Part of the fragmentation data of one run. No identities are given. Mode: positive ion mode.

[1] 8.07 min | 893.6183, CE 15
86.097 680
745.840 490
791.855 705
827.886 523
833.263 578
855.608 851
856.120 638
874.178 505
875.368 508
882.908 480
882.967 846
884.153 999
888.132 459
891.850 560

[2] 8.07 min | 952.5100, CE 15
129.103 633
823.779 718
834.202 739
853.995 557
884.806 958
892.359 676
921.470 857
930.458 975
933.049 999
945.543 562
946.281 558
948.462 869
949.330 555
950.859 722

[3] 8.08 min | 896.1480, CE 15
86.097 394
129.102 496
698.510 615
739.714 611
749.101 478
779.920 551
808.016 574
817.305 382
847.559 490
850.387 999
865.391 451
872.888 724
886.669 535
893.041 556

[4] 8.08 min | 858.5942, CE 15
84.082 539
120.081 628
136.077 601
717.284 484
767.594 571
778.530 508
794.827 843
809.619 468
837.027 737
839.662 514
842.487 603
845.604 999
847.746 541
854.346 475

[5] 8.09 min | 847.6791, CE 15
51.931 776
66.893 781
68.048 578
83.057 616
120.081 532
129.102 533
669.606 644
737.679 999
757.567 525
762.247 527
799.829 750
813.134 680
831.085 654
833.875 867

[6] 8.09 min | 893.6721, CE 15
113.096 700
120.081 634
129.103 999
722.702 561
760.148 619
805.724 547
848.305 621
848.439 677
852.715 597
853.143 701
860.599 781
860.882 989
877.864 697
887.704 566

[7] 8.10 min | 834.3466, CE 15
84.081 577
110.073 482
129.104 463
136.076 975
698.494 583
702.915 728
713.590 451
738.404 735
761.439 588
762.194 480
784.228 452
809.919 999
813.524 553
818.705 806

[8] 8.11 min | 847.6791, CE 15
84.081 638
86.098 841
120.083 894
136.076 755
662.670 696
751.488 915
762.341 815
787.278 617
824.374 957
831.355 718
835.425 643
843.701 999
844.558 785
845.438 657

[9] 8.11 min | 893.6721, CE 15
62.989 688
129.104 565
136.076 633
795.417 644
812.675 663
832.164 608
851.012 963
851.339 701
861.082 848
880.500 999
883.712 598
885.568 584
888.938 773
891.463 689

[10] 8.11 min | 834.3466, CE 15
86.097 681
120.082 999
129.102 860
136.077 919
217.925 725
708.052 873
796.519 678
800.461 773
810.844 791
816.800 694
826.424 743
831.418 766
831.576 683
832.586 738

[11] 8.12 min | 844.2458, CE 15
86.097 513
120.081 473
129.102 592
698.876 412
742.978 410
756.297 447
763.382 508
763.588 557
782.413 530
782.519 554
783.643 723
811.055 999
824.614 432
828.126 555

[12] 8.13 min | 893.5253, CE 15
67.984 556
79.024 619
148.077 578
771.517 722
774.638 702
795.132 999
819.919 622
820.613 519
841.016 595
845.142 564
848.292 510
852.838 733
858.975 639
890.566 549

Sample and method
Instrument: Waters SYNAPT G2-S
